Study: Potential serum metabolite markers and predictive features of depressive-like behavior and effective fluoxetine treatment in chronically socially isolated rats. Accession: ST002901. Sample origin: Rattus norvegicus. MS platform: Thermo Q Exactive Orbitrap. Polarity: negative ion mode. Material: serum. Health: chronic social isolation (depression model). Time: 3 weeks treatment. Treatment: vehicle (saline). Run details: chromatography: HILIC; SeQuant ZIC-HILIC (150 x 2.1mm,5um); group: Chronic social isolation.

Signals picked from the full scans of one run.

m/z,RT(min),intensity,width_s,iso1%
873.513,7.21,1.6e5,13,52
233.013,7.21,5.0e4,13,-
847.536,7.21,3.6e4,17,38
200.987,7.21,3.5e4,13,-
325.093,7.21,3.4e4,23,-
283.078,7.21,2.8e4,26,-
807.504,7.21,2.8e4,13,-
171.948,7.21,2.4e4,37,-
373.035,7.21,2.2e4,13,-
778.502,7.21,1.4e4,17,-
147.067,7.21,8.5e3,27,-
86.000,7.27,2.4e5,13,-
118.905,7.27,2.2e5,46,-
195.052,7.27,7.0e4,27,-
169.019,7.27,6.3e4,16,-
93.010,7.27,3.8e4,40,-
185.023,7.27,2.4e4,23,-
877.546,7.27,2.3e4,13,-
243.055,7.27,1.8e4,13,-
202.073,7.27,1.4e4,26,-
798.530,7.27,1.2e4,16,-
187.098,7.27,1.2e4,43,-
144.993,7.27,1.0e4,40,-
112.042,7.27,7.7e3,27,-
103.041,7.32,5.1e5,66,-
338.088,7.32,4.9e5,16,17
126.937,7.32,3.6e5,59,-
94.982,7.32,3.5e5,13,-
132.869,7.32,2.5e5,16,-
248.080,7.32,2.1e5,16,26
310.096,7.32,2.1e5,13,12
129.057,7.32,2.0e5,16,-
377.070,7.32,1.7e5,13,-
249.007,7.32,1.7e5,16,-
497.167,7.32,1.4e5,16,20
228.010,7.32,1.3e5,13,-
768.555,7.32,8.6e4,13,55
549.161,7.32,4.5e4,10,-
316.110,7.32,4.4e4,10,-
401.084,7.32,3.4e4,13,-
849.514,7.32,3.4e4,10,-
373.092,7.32,3.2e4,13,-
794.570,7.32,3.0e4,37,50
311.077,7.32,2.8e4,10,-
690.508,7.32,2.8e4,13,-
151.041,7.32,2.2e4,66,-
255.088,7.32,2.2e4,16,-
99.046,7.32,1.8e4,99,-
132.068,7.32,1.6e4,66,-
162.057,7.32,1.5e4,20,-
270.047,7.32,1.3e4,23,-
110.977,7.32,1.3e4,20,-
383.083,7.32,1.3e4,16,-
247.063,7.32,1.0e4,33,-
156.006,7.32,9.4e3,13,-
814.523,7.32,8.0e3,16,-
269.947,7.32,7.7e3,20,-
134.866,7.38,2.0e5,76,-
243.171,7.38,1.4e5,13,-
300.018,7.38,9.8e4,13,-
215.033,7.38,7.4e4,26,-
242.052,7.38,5.3e4,53,-
248.922,7.38,2.4e4,20,-
115.022,7.38,2.4e4,50,-
256.059,7.38,1.8e4,26,-
204.052,7.38,1.1e4,13,-
68.014,7.38,9.9e3,40,-
197.809,7.43,4.5e5,16,-
195.811,7.43,3.6e5,16,-
199.806,7.43,2.2e5,13,-
162.840,7.43,2.2e5,23,-
155.875,7.43,1.4e5,26,-
187.862,7.43,9.1e4,16,-
164.040,7.43,8.8e4,13,-
136.864,7.43,8.8e4,63,-
89.002,7.43,8.8e4,20,-
89.020,7.43,7.2e4,46,-
164.837,7.43,6.7e4,16,-
157.873,7.43,6.4e4,63,-
189.859,7.43,6.1e4,16,-
180.880,7.43,5.6e4,46,-
257.819,7.43,4.7e4,13,-
201.803,7.43,4.3e4,16,-
241.073,7.43,4.0e4,16,-
255.822,7.43,4.0e4,16,-
141.869,7.43,3.7e4,16,-
217.030,7.43,3.6e4,20,-
185.013,7.43,3.5e4,13,-
418.027,7.43,2.9e4,13,-
143.866,7.43,2.8e4,13,-
159.870,7.43,2.2e4,43,-
232.932,7.43,1.9e4,36,-
214.881,7.43,1.7e4,10,-
170.834,7.43,1.6e4,13,-
161.027,7.43,1.3e4,43,-
161.023,7.43,1.0e4,23,-
171.078,7.48,4.3e5,16,7
78.918,7.48,1.4e5,10,-
206.977,7.48,9.0e4,16,17
522.320,7.48,7.6e4,13,-
